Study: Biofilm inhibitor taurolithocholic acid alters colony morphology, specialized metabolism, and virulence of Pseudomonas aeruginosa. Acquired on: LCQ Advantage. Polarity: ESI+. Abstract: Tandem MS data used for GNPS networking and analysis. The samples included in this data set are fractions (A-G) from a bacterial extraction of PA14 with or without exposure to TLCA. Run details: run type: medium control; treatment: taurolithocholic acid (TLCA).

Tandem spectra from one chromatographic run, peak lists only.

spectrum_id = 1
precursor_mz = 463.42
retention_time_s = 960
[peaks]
455.47/100
445.19/89
364.36/71
448.58/65
442.58/36
376.12/31
420.02/31
390.24/25
273.94/24
463.78/23
234.67/13
302.70/9
280.13/9
409.87/6

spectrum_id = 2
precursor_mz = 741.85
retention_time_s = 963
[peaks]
741.95/100
724.06/92
484.00/42
729.98/24
464.29/19
581.14/18
471.77/16
573.69/15
560.80/14
582.84/9

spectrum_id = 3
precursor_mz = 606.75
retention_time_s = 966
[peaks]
541.47/100
479.39/71
417.72/68
582.46/65
573.89/59
525.64/57
583.30/46
588.07/42
549.48/41
548.25/37
418.38/33
447.35/31
449.43/23
463.30/23

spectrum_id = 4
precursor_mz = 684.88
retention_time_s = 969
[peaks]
428.78/100
429.74/24
358.53/19
354.84/14
359.42/9
683.19/6
684.82/5
460.40/3
284.68/3
666.51/3
444.86/2
355.85/2
298.60/2
357.03/2

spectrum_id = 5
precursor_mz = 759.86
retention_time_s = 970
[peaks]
298.47/100
503.69/90
299.58/60
502.72/55
428.80/44
429.71/37
504.69/32
358.42/25
300.53/23
741.54/19
430.72/17
280.82/17
354.73/15
266.74/13

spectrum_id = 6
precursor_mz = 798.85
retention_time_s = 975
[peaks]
738.96/100
724.59/91
723.38/85
781.11/83
798.88/56
589.89/44
622.88/43
296.74/41
703.62/39
545.76/39
737.73/36
473.81/23
474.72/19
709.99/10

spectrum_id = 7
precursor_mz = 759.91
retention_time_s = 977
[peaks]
503.72/100
298.61/89
299.52/62
502.70/49
504.77/44
428.73/35
429.79/30
297.96/19
430.74/18
300.46/18
280.90/12
741.55/11
282.12/10
358.28/10

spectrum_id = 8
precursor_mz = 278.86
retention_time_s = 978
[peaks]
204.52/100
166.60/47
148.87/46
278.78/26
232.65/15
260.20/15
261.01/8
246.95/7
235.56/6
252.97/6
247.55/6
222.02/6
249.95/5
194.83/4

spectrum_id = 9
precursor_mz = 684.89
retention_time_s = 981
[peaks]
428.79/100
429.80/40
358.50/21
354.85/12
359.43/10
666.48/4
684.69/4
284.65/4
355.77/3
372.48/3
620.05/2
294.59/2
298.49/2

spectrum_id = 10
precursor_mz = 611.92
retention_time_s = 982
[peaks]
356.74/100
354.75/40
355.89/35
611.72/33
593.21/17
578.74/11
485.37/10
284.37/9
594.63/8
286.45/6
372.74/6
269.90/6
298.61/5
423.56/5

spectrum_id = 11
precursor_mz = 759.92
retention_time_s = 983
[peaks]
503.73/100
298.57/87
299.55/50
502.68/39
429.75/39
504.74/38
428.77/32
297.92/26
358.37/24
300.53/21
430.84/17
359.45/13
280.86/11
741.60/11

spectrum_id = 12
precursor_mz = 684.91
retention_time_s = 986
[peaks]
428.79/100
429.77/56
354.76/19
358.38/19
359.52/10
666.69/9
445.90/5
355.70/5
685.05/4
298.65/3
238.20/3
460.13/2
284.81/2
